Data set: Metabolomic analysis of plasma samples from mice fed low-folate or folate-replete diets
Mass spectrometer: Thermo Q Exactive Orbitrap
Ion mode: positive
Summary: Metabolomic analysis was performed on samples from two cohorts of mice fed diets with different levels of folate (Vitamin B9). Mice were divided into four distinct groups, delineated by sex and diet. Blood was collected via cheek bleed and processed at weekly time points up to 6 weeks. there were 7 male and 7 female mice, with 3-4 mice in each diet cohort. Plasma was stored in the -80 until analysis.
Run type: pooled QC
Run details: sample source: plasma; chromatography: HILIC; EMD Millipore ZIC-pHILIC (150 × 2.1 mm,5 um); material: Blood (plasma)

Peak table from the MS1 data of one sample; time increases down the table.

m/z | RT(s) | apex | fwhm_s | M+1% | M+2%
717.013 | 686 | 4.7e5 | 14 | - | -
822.394 | 687 | 8.3e5 | 4 | - | -
716.854 | 687 | 4.8e5 | 11 | - | -
735.696 | 687 | 4.2e5 | 6 | - | -
255.164 | 687 | 1.8e5 | 6 | - | -
716.936 | 690 | 5.0e5 | 14 | - | -
221.149 | 691 | 9.7e5 | 13 | - | -
242.642 | 691 | 2.8e5 | 11 | - | -
212.105 | 691 | 2.5e5 | 12 | - | -
202.180 | 691 | 1.8e5 | 105 | - | -
430.098 | 692 | 1.1e6 | 11 | - | -
822.038 | 692 | 4.1e5 | 14 | - | -
807.571 | 692 | 2.6e5 | 40 | - | -
434.105 | 692 | 2.5e5 | 11 | - | -
776.423 | 692 | 2.3e5 | 8 | - | -
873.572 | 692 | 2.3e5 | 14 | - | -
283.019 | 692 | 1.6e5 | 5 | - | -
755.632 | 693 | 5.2e5 | 11 | - | -
798.756 | 693 | 5.1e5 | 7 | - | -
431.102 | 693 | 5.1e5 | 12 | - | -
298.052 | 693 | 2.5e5 | 8 | - | -
873.418 | 693 | 2.1e5 | 7 | - | -
803.464 | 696 | 2.1e5 | 11 | - | -
822.248 | 697 | 4.3e5 | 21 | - | -
847.161 | 697 | 2.4e5 | 7 | - | -
277.103 | 698 | 9.7e5 | 10 | - | -
755.739 | 698 | 2.9e5 | 7 | - | -
290.145 | 699 | 2.3e5 | 12 | - | -
392.055 | 700 | 2.4e5 | 11 | - | -
873.449 | 700 | 1.7e5 | 11 | - | -
298.137 | 702 | 2.5e5 | 10 | - | -
220.925 | 702 | 2.2e5 | 42 | - | -
212.105 | 702 | 2.1e5 | 7 | - | -
776.595 | 703 | 4.8e5 | 11 | - | -
144.066 | 703 | 1.5e5 | 87 | - | -
798.610 | 703 | 1.4e5 | 7 | - | -
755.470 | 704 | 4.4e5 | 18 | - | -
716.987 | 704 | 1.6e5 | 13 | - | -
735.828 | 705 | 2.8e5 | 12 | - | -
755.130 | 706 | 1.5e5 | 7 | - | -
123.040 | 708 | 2.7e5 | 68 | - | -
290.087 | 708 | 2.2e5 | 70 | - | -
164.930 | 708 | 2.1e5 | 38 | - | -
755.687 | 708 | 1.7e5 | 7 | - | -
405.199 | 708 | 1.7e5 | 32 | - | -
262.139 | 709 | 5.7e5 | 23 | - | -
798.697 | 709 | 4.0e5 | 10 | - | -
194.988 | 709 | 1.4e5 | 5 | - | -
735.722 | 710 | 4.7e5 | 6 | - | -
300.891 | 710 | 1.0e5 | 11 | - | -
673.229 | 712 | 4.1e5 | 81 | - | -
755.660 | 712 | 1.6e5 | 7 | - | -
814.625 | 712 | 1.5e5 | 17 | - | -
704.576 | 712 | 1.3e5 | 14 | - | -
811.664 | 712 | 1.2e5 | 11 | - | -
755.580 | 713 | 3.5e5 | 8 | - | -
138.055 | 713 | 3.4e5 | 79 | - | -
235.080 | 713 | 1.9e5 | 39 | - | -
218.150 | 715 | 3.6e5 | 17 | - | -
205.155 | 715 | 1.5e5 | 26 | - | -
735.778 | 716 | 2.2e5 | 8 | - | -
847.013 | 716 | 1.7e5 | 12 | - | -
822.133 | 717 | 1.9e5 | 13 | - | -
201.984 | 718 | 5.6e5 | 13 | - | -
236.073 | 718 | 1.1e5 | 20 | - | -
776.569 | 719 | 2.7e5 | 13 | - | -
797.095 | 719 | 1.4e5 | 16 | - | -
100.076 | 719 | 1.4e5 | 360 | - | -
814.686 | 721 | 1.3e5 | 17 | - | -
129.102 | 722 | 3.5e5 | 17 | - | -
674.231 | 722 | 1.5e5 | 23 | - | -
172.116 | 722 | 1.4e5 | 32 | - | -
215.094 | 722 | 1.1e5 | 12 | - | -
193.133 | 722 | 9.9e4 | 11 | - | -
147.113 | 723 | 8.9e5 | 17 | - | -
307.083 | 723 | 5.7e5 | 11 | - | -
128.953 | 723 | 2.6e5 | 36 | - | -
910.395 | 723 | 2.1e5 | 7 | - | -
704.576 | 723 | 1.6e5 | 31 | - | -
140.143 | 723 | 1.5e5 | 36 | - | -
130.086 | 724 | 8.7e5 | 21 | - | -
250.051 | 724 | 5.9e5 | 44 | - | -
310.087 | 724 | 4.7e5 | 12 | - | -
641.148 | 724 | 2.9e5 | 11 | - | -
420.318 | 724 | 2.0e5 | 395 | - | -
635.141 | 725 | 3.3e5 | 11 | - | -
186.124 | 725 | 1.1e5 | 10 | - | -
86.060 | 729 | 1.1e5 | 8 | - | -
776.594 | 730 | 2.1e5 | 23 | - | -
175.144 | 731 | 5.1e5 | 8 | - | -
556.137 | 731 | 1.9e5 | 12 | - | -
755.768 | 731 | 1.6e5 | 23 | - | -
755.526 | 734 | 2.8e5 | 12 | - | -
776.451 | 734 | 1.9e5 | 13 | - | -
368.257 | 734 | 1.1e5 | 13 | - | -
164.920 | 735 | 3.9e5 | 7 | - | -
814.626 | 735 | 1.8e5 | 23 | - | -
147.076 | 735 | 1.3e5 | 58 | - | -
835.602 | 736 | 2.9e5 | 46 | - | -
365.206 | 736 | 1.8e5 | 371 | - | -
109.101 | 736 | 1.5e5 | 70 | - | -
142.939 | 737 | 5.8e5 | 16 | - | -
735.854 | 737 | 4.5e5 | 6 | - | -
176.961 | 737 | 4.4e5 | 12 | - | -
262.888 | 737 | 3.8e5 | 14 | - | -
813.682 | 737 | 3.6e5 | 29 | - | -
762.590 | 737 | 3.5e5 | 81 | - | -
383.217 | 737 | 3.4e5 | 520 | - | -
703.573 | 737 | 3.1e5 | 83 | - | -
121.966 | 737 | 1.8e5 | 88 | - | -
313.175 | 737 | 1.6e5 | 100 | - | -
87.399 | 737 | 1.5e5 | 58 | - | -
370.097 | 737 | 1.3e5 | 5 | - | -
278.861 | 737 | 1.1e5 | 9 | - | -
755.633 | 738 | 2.6e5 | 14 | - | -
137.983 | 740 | 3.4e5 | 11 | - | -
290.072 | 740 | 1.5e5 | 9 | - | -
220.916 | 741 | 1.8e5 | 8 | - | -
836.609 | 741 | 1.6e5 | 21 | - | -
212.087 | 742 | 3.7e5 | 38 | - | -
83.060 | 742 | 3.0e5 | 397 | - | -
133.028 | 742 | 2.8e5 | 8 | - | -
168.069 | 742 | 2.5e5 | 33 | - | -
248.021 | 742 | 2.3e5 | 6 | - | -
152.047 | 742 | 2.1e5 | 112 | - | -
787.664 | 742 | 1.9e5 | 15 | - | -
252.977 | 743 | 1.4e5 | 8 | - | -
145.985 | 743 | 1.1e5 | 59 | - | -
212.106 | 744 | 3.4e5 | 65 | - | -
811.664 | 744 | 1.4e5 | 27 | - | -
210.061 | 745 | 8.6e5 | 7 | - | -
213.094 | 745 | 2.8e5 | 53 | - | -
193.034 | 745 | 2.7e5 | 7 | - | -
847.072 | 745 | 2.3e5 | 9 | - | -
212.103 | 745 | 2.1e5 | 46 | - | -
215.094 | 745 | 2.0e5 | 23 | - | -
212.109 | 745 | 1.5e5 | 40 | - | -
139.003 | 745 | 1.5e5 | 5 | - | -
129.018 | 745 | 1.4e5 | 5 | - | -
772.582 | 745 | 1.4e5 | 18 | - | -
312.970 | 747 | 1.8e5 | 7 | - | -
212.176 | 747 | 1.7e5 | 38 | - | -
353.997 | 747 | 1.6e5 | 6 | - | -
813.618 | 748 | 2.7e5 | 85 | - | -
734.567 | 748 | 2.4e5 | 18 | - | -
814.685 | 748 | 2.0e5 | 24 | - | -
186.124 | 748 | 1.1e5 | 51 | - | -
274.040 | 749 | 2.2e5 | 11 | - | -
873.513 | 749 | 1.9e5 | 13 | - | -
400.244 | 749 | 1.7e5 | 98 | - | -
674.231 | 749 | 1.2e5 | 39 | - | -
256.030 | 750 | 4.2e5 | 13 | - | -
297.056 | 750 | 3.9e5 | 13 | - | -
230.990 | 750 | 2.5e5 | 8 | - | -
165.113 | 750 | 2.1e5 | 101 | - | -
177.102 | 751 | 2.4e5 | 28 | - | -
407.030 | 751 | 1.4e5 | 7 | - | -
212.013 | 751 | 1.3e5 | 33 | - | -
175.144 | 751 | 1.2e5 | 9 | - | -
236.998 | 753 | 5.8e5 | 12 | - | -
166.097 | 753 | 2.3e5 | 112 | - | -
402.226 | 753 | 2.2e5 | 12 | - | -
278.012 | 753 | 1.5e5 | 13 | - | -
189.113 | 753 | 1.3e5 | 81 | - | -
128.071 | 753 | 1.2e5 | 41 | - | -
123.964 | 753 | 1.2e5 | 9 | - | -
130.159 | 753 | 9.9e4 | 41 | - | -
150.027 | 754 | 1.4e5 | 111 | - | -
270.156 | 755 | 1.5e5 | 35 | - | -
213.121 | 755 | 1.3e5 | 9 | - | -
111.055 | 755 | 1.1e5 | 18 | - | -
155.079 | 756 | 3.6e5 | 17 | - | -
110.071 | 756 | 1.2e5 | 37 | - | -
344.184 | 757 | 3.0e5 | 19 | - | -
117.074 | 760 | 5.1e5 | 19 | - | -
70.065 | 760 | 4.3e5 | 20 | - | -
218.150 | 760 | 1.9e5 | 15 | - | -
177.061 | 760 | 1.8e5 | 19 | - | -
126.103 | 760 | 1.8e5 | 99 | - | -
755.687 | 760 | 1.5e5 | 18 | - | -
156.077 | 762 | 8.1e5 | 41 | - | -
165.088 | 762 | 3.3e5 | 36 | - | -
103.955 | 762 | 1.9e5 | 89 | - | -
241.154 | 762 | 1.0e5 | 12 | - | -
168.138 | 763 | 1.7e5 | 83 | - | -
155.107 | 764 | 2.3e5 | 114 | - | -
125.090 | 767 | 9.6e4 | 37 | - | -
205.086 | 767 | 9.4e4 | 42 | - | -
188.139 | 769 | 1.9e5 | 14 | - | -
814.684 | 770 | 1.4e5 | 14 | - | -
372.216 | 771 | 3.5e5 | 16 | - | -
192.131 | 771 | 9.2e4 | 6 | - | -
74.068 | 771 | 8.3e4 | 73 | - | -
405.199 | 773 | 1.4e5 | 43 | - | -
391.960 | 773 | 1.0e5 | 41 | - | -
144.102 | 774 | 2.3e5 | 16 | - | -
158.154 | 774 | 1.5e5 | 91 | - | -
302.182 | 774 | 1.3e5 | 14 | - | -
84.081 | 775 | 1.4e5 | 31 | - | -
236.073 | 776 | 1.3e5 | 33 | - | -
